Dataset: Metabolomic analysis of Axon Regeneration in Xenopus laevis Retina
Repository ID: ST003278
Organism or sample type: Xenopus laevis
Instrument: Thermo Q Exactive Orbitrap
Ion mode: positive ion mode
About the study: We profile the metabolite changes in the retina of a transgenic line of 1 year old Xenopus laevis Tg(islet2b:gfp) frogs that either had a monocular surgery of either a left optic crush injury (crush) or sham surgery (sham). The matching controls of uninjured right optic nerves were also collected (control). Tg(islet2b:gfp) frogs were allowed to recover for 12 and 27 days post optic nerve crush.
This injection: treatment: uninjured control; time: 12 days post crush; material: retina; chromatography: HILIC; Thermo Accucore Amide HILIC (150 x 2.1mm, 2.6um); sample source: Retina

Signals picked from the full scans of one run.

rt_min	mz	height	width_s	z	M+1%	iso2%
4.88	74.0969	1.3e7	6	-	-	-
4.88	81.0452	9.7e6	8	-	-	-
4.88	95.0607	7.9e6	10	-	-	-
4.90	83.0608	5.4e7	8	1	0	-
4.91	104.1072	3.9e8	5	1	5	-
4.91	74.0970	3.0e7	6	-	-	-
4.91	284.3304	3.1e6	7	1	20	2
4.93	138.1217	1.5e7	4	-	-	-
4.93	132.1017	5.6e6	5	1	7	1
4.95	104.1071	2.6e8	7	1	8	-
4.95	105.0425	3.6e6	14	1	7	-
4.95	113.1074	2.8e6	7	1	6	-
4.95	106.0864	2.7e6	9	1	4	-
4.95	568.3384	2.3e6	7	1	31	5
4.97	138.1218	2.8e7	3	-	-	-
4.97	179.1482	1.5e6	4	-	-	-
4.98	74.0970	1.7e7	3	1	0	-
5.00	83.0608	2.6e7	6	-	-	-
5.02	81.0452	4.0e6	6	-	-	-
5.04	74.0970	5.0e6	6	-	-	-
5.05	104.1072	5.0e7	5	-	-	-
5.07	83.0608	1.4e7	4	-	-	-
5.07	79.9902	3.9e6	8	-	-	-
5.09	74.0970	4.7e6	3	-	-	-
5.09	105.0425	1.9e6	6	-	-	-
5.18	104.1073	1.3e8	3	1	6	1
5.18	74.0971	2.1e7	3	1	0	-
5.18	210.1335	3.4e6	4	1	9	-
5.18	132.1020	2.9e6	4	1	6	-
5.18	568.3393	2.0e6	5	1	29	6
5.18	232.1154	1.5e6	5	1	10	-
5.19	104.1073	3.7e8	4	1	2	-
5.19	74.0971	5.5e7	5	1	4	-
5.19	138.1220	2.1e7	3	1	1	-
5.19	284.3309	7.4e6	4	1	17	2
5.19	102.1282	6.5e6	4	1	6	2
5.19	113.1076	5.4e6	4	1	7	-
5.19	105.0427	5.0e6	4	-	-	-
5.19	203.2229	4.4e6	5	1	10	-
5.19	95.0609	3.7e6	4	1	6	-
5.19	90.9772	3.6e6	3	-	-	-
5.19	81.0453	3.3e6	8	1	6	-
5.19	144.9821	2.8e6	5	1	4	44
5.19	123.0792	2.3e6	5	1	6	-
5.19	118.1229	2.2e6	4	1	6	-
5.19	166.1073	2.2e6	5	1	7	11
5.19	106.0866	2.0e6	4	1	3	-
5.23	104.1071	5.5e7	4	1	9	1
5.23	83.0608	1.2e7	5	1	4	-
5.26	105.0425	2.0e7	5	1	4	-
5.26	79.9902	7.9e6	6	-	-	-
5.26	203.2227	3.7e6	4	-	-	-
5.26	132.0031	1.8e6	4	1	3	-
5.30	74.0970	6.7e6	9	-	-	-
5.33	74.0970	3.3e6	5	-	-	-
5.33	79.9902	1.9e6	5	-	-	-
5.37	105.0425	1.5e7	8	-	-	-
5.37	83.0608	2.2e6	5	1	5	-
5.37	284.3305	1.6e6	4	1	20	3
5.39	74.0970	3.9e6	3	-	-	-
5.46	104.1072	4.3e7	4	1	0	-
5.46	105.0425	1.4e7	4	1	0	-
5.46	105.1105	2.3e6	4	1	2	-
5.46	79.9902	1.6e6	9	-	-	-
5.49	104.1071	1.7e7	5	1	0	1
5.61	104.1071	4.3e6	6	-	-	-
5.63	105.0425	1.6e6	5	-	-	-
5.79	104.1071	2.9e6	4	1	4	-
5.96	104.1071	3.7e6	6	1	5	-
6.07	104.1071	3.3e6	6	1	0	-
6.24	104.1071	2.6e6	7	-	-	-
6.75	104.1072	2.8e6	6	1	0	-
6.82	104.1072	1.7e6	5	-	-	-
7.03	104.1071	1.6e6	3	1	5	-
7.20	104.1072	2.7e6	6	-	-	-
7.37	104.1072	2.0e6	4	1	6	-
9.14	104.1072	1.6e6	4	1	1	-
10.25	104.1072	1.7e6	8	1	0	-
10.59	104.1072	2.5e6	7	1	0	-
11.93	104.1072	2.2e6	5	1	0	-
12.10	104.1072	1.9e6	8	1	6	-
12.17	104.1072	2.8e6	4	-	-	-
12.17	284.3304	1.6e6	4	1	20	2
12.21	104.1072	2.4e6	6	-	-	-
12.28	104.1072	4.1e6	5	1	0	-
12.28	74.0970	1.8e6	5	1	4	-
12.38	104.1072	3.0e6	4	1	0	-
12.42	104.1072	2.5e6	3	1	0	-
12.45	104.1073	4.4e6	5	-	-	-
12.45	74.0970	1.8e6	5	1	0	-
12.49	104.1072	4.2e6	4	-	-	-
12.49	284.3305	1.9e6	4	1	20	2
12.54	104.1072	7.8e6	4	1	5	-
12.54	74.0970	2.7e6	7	1	4	-
12.57	104.1072	1.8e6	4	-	-	-
12.66	104.1073	1.7e7	5	1	5	-
12.66	74.0970	4.8e6	4	1	4	-
12.66	86.0969	2.5e6	4	-	-	-
12.66	105.0426	2.4e6	4	1	4	-
12.78	104.1072	1.6e7	4	-	-	-
12.78	74.0970	4.8e6	4	-	-	-
12.78	102.0916	2.8e6	4	-	-	-
12.84	86.0969	9.8e6	4	1	6	-
12.84	284.3306	9.1e6	3	1	20	2
12.84	105.0426	5.3e6	3	1	4	-
12.84	105.1106	2.5e6	3	1	4	-
12.84	113.1075	1.9e6	3	1	6	-
12.84	102.1280	1.7e6	4	1	6	-
12.84	279.0928	1.7e6	3	1	19	2
12.84	352.1817	1.7e6	3	1	23	3
12.84	332.3304	1.6e6	3	1	24	3
12.84	273.1667	1.5e6	3	1	13	-
12.87	104.1071	3.0e6	4	1	3	3
12.99	284.3305	5.1e6	3	1	20	2
12.99	86.0969	4.7e6	3	1	5	-
13.01	104.1072	1.1e7	3	1	0	-
13.10	284.3306	1.2e7	4	1	20	2
13.10	104.1072	1.0e7	4	1	0	-
13.10	74.0970	2.7e6	5	-	-	-
13.10	279.0929	2.3e6	4	1	19	-
13.10	352.1818	2.2e6	4	1	24	3
13.10	332.3305	2.2e6	4	1	25	2
13.10	86.0969	2.1e6	4	-	-	-
13.10	298.3099	1.7e6	4	1	19	-
13.10	273.1667	1.6e6	4	1	14	-
13.10	304.2993	1.5e6	4	1	22	3
13.15	105.0425	4.1e6	4	1	5	-
13.17	284.3305	6.4e6	4	1	19	2
13.17	74.0970	5.9e6	3	1	5	-
13.24	279.0927	2.2e6	4	1	19	-
13.24	352.1817	2.1e6	4	1	24	-
13.27	104.1072	6.3e6	8	-	-	-
13.27	74.0970	1.7e6	3	-	-	-
13.43	104.1072	4.8e6	6	1	0	-
13.43	284.3305	1.7e6	9	1	19	2
13.46	104.1072	4.0e6	5	1	0	-
13.55	104.1072	3.3e7	3	1	0	-
13.55	284.3306	8.6e6	4	1	20	2
13.55	74.0970	8.2e6	3	1	4	-
13.55	105.0426	2.1e6	3	1	5	-
13.55	105.1106	1.8e6	3	1	2	-
13.55	332.3305	1.8e6	4	1	24	2
13.55	352.1818	1.6e6	4	1	24	-
13.64	104.1072	1.7e7	3	1	5	-
13.64	86.0969	4.8e6	5	1	5	-
13.64	74.0970	3.4e6	6	1	5	-
13.69	104.1073	1.2e7	7	1	0	-
13.74	104.1072	5.6e6	5	1	6	-
13.76	284.3305	5.5e6	5	1	21	2
13.76	279.0927	1.7e6	4	1	18	2
13.76	352.1817	1.7e6	4	1	25	2
13.92	104.1072	3.1e7	6	1	5	-
13.92	284.3304	6.1e6	4	1	20	2
13.92	74.0970	5.2e6	4	1	4	-
13.92	105.0425	1.9e6	4	1	4	-
13.92	352.1816	1.7e6	4	1	24	2
13.92	88.1125	1.6e6	3	1	5	-
14.01	104.1072	2.2e7	3	1	0	-
14.01	86.0969	5.9e6	4	-	-	-
14.01	102.0916	2.3e6	4	-	-	-
14.01	352.1817	2.0e6	4	1	22	3
14.06	104.1072	5.4e7	4	1	0	-
14.06	74.0970	8.7e6	8	1	4	-
14.06	105.1106	2.9e6	3	1	2	-
14.06	105.0426	2.3e6	5	1	4	-
14.13	104.1072	1.3e7	5	1	0	-
14.16	284.3306	5.1e6	6	1	20	2
14.16	352.1817	1.7e6	6	1	22	2
14.16	279.0928	1.5e6	6	1	21	-
14.21	104.1072	8.5e6	6	-	-	-
14.21	86.0969	3.5e6	7	-	-	-
14.23	104.1072	1.2e7	4	-	-	-
14.34	104.1073	2.4e7	4	-	-	-
14.37	104.1072	1.8e7	6	-	-	-
14.39	86.0968	1.0e7	4	-	-	-
14.39	74.0970	7.5e6	4	-	-	-
14.42	104.1074	2.8e7	4	1	0	-
14.42	74.0971	4.6e6	4	1	8	-
14.44	105.0426	2.7e6	4	1	4	-
14.46	104.1072	5.3e7	3	1	0	-
14.46	284.3307	2.5e7	3	1	20	2
14.46	86.0969	1.6e7	3	1	5	-
14.46	74.0970	8.9e6	3	1	4	-
14.46	279.0929	6.0e6	3	1	19	2
14.46	352.1818	5.7e6	3	1	23	3
14.46	332.3305	5.6e6	3	1	24	3
14.46	146.1174	5.6e6	3	1	7	2
14.46	102.0917	5.3e6	6	1	5	1
14.46	113.1075	5.0e6	3	1	6	-
14.46	263.0885	4.5e6	3	1	19	4
14.46	298.3100	4.0e6	3	1	20	-
14.46	132.1018	3.7e6	3	1	7	4
14.46	304.2994	3.5e6	3	1	24	2
14.46	273.1667	3.3e6	3	1	11	-
14.46	105.1106	3.0e6	4	1	2	-
14.46	256.2994	2.9e6	3	1	16	-
14.46	282.3151	2.9e6	3	1	19	7
14.46	353.1448	2.6e6	3	1	28	3
14.46	88.1125	2.4e6	8	1	4	-
14.46	324.1506	2.4e6	3	1	20	-
14.46	277.1136	2.2e6	3	1	18	-
14.46	155.1443	2.1e6	3	1	5	-
14.46	144.9820	1.9e6	4	-	-	-
14.46	203.1752	1.9e6	3	1	9	-
14.46	111.0919	1.6e6	3	1	4	-
14.46	125.1074	1.5e6	3	1	7	-
14.46	300.3256	1.5e6	3	1	22	-
14.46	118.1228	1.5e6	3	1	6	-
14.49	104.1074	2.0e6	6	1	5	7
14.53	284.3305	1.1e7	4	1	20	2
14.53	332.3304	2.5e6	4	1	24	3
14.53	146.1173	2.3e6	4	1	7	2
14.53	102.0916	2.2e6	4	1	6	-
14.53	263.0883	1.9e6	4	1	21	-
14.53	298.3098	1.8e6	4	1	20	-
14.53	132.1018	1.7e6	4	-	-	-
14.53	273.1666	1.5e6	4	1	12	-
14.55	104.1072	2.3e7	4	1	0	-
14.55	86.0968	6.5e6	4	1	5	-
14.55	279.0927	3.5e6	4	1	18	-
14.55	352.1816	3.3e6	4	1	22	2
14.55	113.1075	2.7e6	4	1	7	-
14.55	144.9819	1.8e6	4	1	5	42
14.67	104.1072	6.6e6	4	-	-	-
14.74	104.1073	1.2e7	3	1	0	-
14.74	284.3307	7.8e6	4	1	20	2
14.74	113.1075	3.3e6	4	1	7	-
14.74	279.0929	3.0e6	4	1	19	2
14.74	352.1818	2.7e6	4	1	23	-
14.74	86.0969	2.5e6	5	-	-	-
14.74	332.3305	1.8e6	4	1	28	-
14.74	132.1019	1.6e6	4	1	6	4
14.74	263.0885	1.5e6	4	1	20	4
14.79	86.0969	3.4e6	6	-	-	-
14.79	74.0970	2.7e6	3	-	-	-
14.83	74.0970	2.0e6	5	-	-	-
14.84	86.0969	1.7e7	5	1	13	-
14.84	102.0917	5.1e6	4	1	13	2
14.88	104.1073	1.5e8	4	1	0	-
14.88	74.0970	3.3e7	4	1	4	-
14.88	284.3306	3.0e7	5	1	19	2
14.88	113.1075	1.3e7	4	1	6	-
14.88	105.0426	1.2e7	4	1	4	-
14.88	352.1818	8.2e6	6	1	23	3
14.88	88.1125	7.6e6	4	1	6	-
14.88	105.1106	7.3e6	4	1	2	-
14.88	332.3305	7.3e6	5	1	22	3
14.88	279.0928	6.6e6	6	1	17	1
14.88	146.1174	5.5e6	6	1	7	3
14.88	263.0884	5.1e6	6	1	20	4
14.88	298.3099	4.9e6	5	1	17	2
14.88	83.0609	4.4e6	4	1	6	-
14.88	304.2993	4.0e6	5	1	21	3
14.88	111.0919	3.9e6	5	1	6	-
14.88	324.1506	3.8e6	6	1	17	3
14.88	132.1018	3.6e6	6	1	8	4
14.88	273.1667	3.5e6	6	1	12	-
14.88	353.1447	3.3e6	6	1	27	5
14.88	256.2994	3.2e6	5	1	17	-
14.88	282.3150	3.1e6	5	1	21	8
14.88	102.1281	2.6e6	5	1	9	4
14.88	79.9903	2.5e6	4	-	-	-
14.88	277.1136	2.3e6	5	1	23	-
14.88	203.1752	2.2e6	6	1	11	-
14.88	360.3617	1.9e6	5	1	24	4
14.88	155.1443	1.7e6	6	1	7	-
14.88	125.1074	1.7e6	6	1	6	-
14.88	118.1228	1.6e6	6	1	7	-
14.88	300.3256	1.6e6	5	1	27	-
14.88	337.1457	1.6e6	6	1	19	-
14.93	104.1073	1.0e7	7	-	-	-
